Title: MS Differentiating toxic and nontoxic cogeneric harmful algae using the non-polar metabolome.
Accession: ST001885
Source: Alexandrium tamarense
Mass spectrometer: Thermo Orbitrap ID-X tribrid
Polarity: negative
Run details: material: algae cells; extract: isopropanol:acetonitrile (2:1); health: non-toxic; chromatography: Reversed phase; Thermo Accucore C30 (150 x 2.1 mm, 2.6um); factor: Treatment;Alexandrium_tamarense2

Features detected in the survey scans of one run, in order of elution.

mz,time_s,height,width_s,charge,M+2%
691.456,197,5.7e5,4,1,-
992.563,197,1.1e5,3,-,-
753.472,198,5.8e5,7,1,37
1639.093,198,5.2e5,3,1,52
743.511,198,4.2e5,4,1,-
673.468,198,3.2e5,4,1,-
806.535,198,3.2e5,5,1,28
569.421,198,2.6e5,4,-,-
1034.526,198,1.2e5,6,1,-
790.548,198,1.2e5,4,-,-
1422.993,198,4.1e5,4,1,51
833.553,198,2.1e5,6,-,-
857.498,198,1.5e5,6,1,36
595.530,198,1.4e5,8,-,-
575.504,198,1.3e5,4,1,-
884.551,199,5.8e5,6,1,22
779.487,199,5.2e5,4,1,10
935.514,199,3.7e5,6,1,-
649.468,199,2.9e5,5,1,-
579.499,199,2.8e5,5,-,-
688.462,199,2.5e5,3,-,-
679.588,199,2.1e5,8,1,-
706.511,199,2.0e5,4,1,-
705.472,199,1.9e5,4,1,-
693.567,199,1.3e5,11,-,-
1303.862,199,1.3e5,3,-,-
922.431,199,1.2e5,4,-,-
715.479,199,1.2e5,5,1,-
740.445,199,1.2e5,4,-,-
702.472,199,1.2e5,6,-,-
694.437,199,5.6e5,4,-,-
607.530,199,4.3e5,4,1,-
831.538,199,4.0e5,4,1,-
563.504,199,3.8e5,6,1,-
1001.514,199,3.2e5,6,-,-
664.516,199,2.5e5,4,-,-
738.448,199,2.2e5,6,-,-
651.557,199,2.2e5,14,1,-
1257.856,199,2.1e5,3,1,-
999.534,199,1.8e5,4,1,-
293.176,199,1.8e5,12,-,-
723.484,199,1.8e5,3,1,-
634.505,199,1.7e5,3,-,-
423.385,199,1.6e5,6,-,-
495.443,199,1.6e5,4,-,-
847.570,199,1.6e5,4,-,-
551.506,199,1.4e5,13,1,-
523.438,199,1.2e5,4,-,-
760.558,200,3.0e5,4,1,-
741.471,200,2.2e5,3,1,-
637.541,200,2.1e5,8,1,-
765.404,200,1.7e5,3,-,-
934.627,200,1.7e5,3,1,-
684.485,200,1.7e5,3,-,-
714.472,200,1.6e5,4,-,-
707.583,200,1.5e5,9,-,-
981.560,200,1.4e5,5,1,-
607.567,200,1.3e5,4,-,-
663.593,200,1.3e5,9,-,-
591.463,200,1.2e5,3,-,-
789.495,200,5.5e5,4,1,19
581.515,200,3.3e5,6,1,-
748.498,200,2.4e5,3,1,-
729.471,200,2.2e5,4,1,-
535.474,200,1.7e5,3,-,-
605.551,200,1.6e5,4,-,-
853.580,200,1.5e5,4,-,-
763.421,200,1.5e5,4,-,-
677.572,200,1.5e5,14,-,-
727.515,200,1.5e5,4,1,-
494.430,200,1.3e5,4,-,-
682.526,200,1.3e5,7,-,-
454.399,200,1.3e5,4,-,-
688.492,200,1.2e5,4,-,-
691.588,200,1.2e5,7,-,-
860.590,200,1.2e5,4,-,-
835.483,200,1.2e5,4,-,-
543.407,200,1.1e5,4,-,-
1002.516,201,2.4e5,6,1,-
911.514,201,2.3e5,3,1,-
1007.595,201,1.6e5,4,1,-
345.104,201,1.2e5,11,-,-
815.499,201,5.0e5,4,1,-
955.564,201,4.8e5,5,1,17
890.600,201,2.4e5,4,1,-
710.558,201,2.2e5,4,-,-
755.487,201,1.4e5,3,-,-
819.538,203,6.6e5,5,1,-
192.989,203,1.3e5,6,-,-
656.417,203,1.2e5,3,-,-
984.839,203,7.5e5,4,1,17
691.479,203,4.7e5,10,1,-
643.479,203,3.2e5,6,1,-
591.535,203,2.1e5,4,1,-
625.422,203,1.7e5,4,-,-
858.574,203,1.6e5,5,-,-
1095.633,203,1.4e5,4,1,-
621.546,204,3.4e5,8,-,-
693.495,204,3.3e5,4,1,-
842.579,204,3.1e5,5,1,-
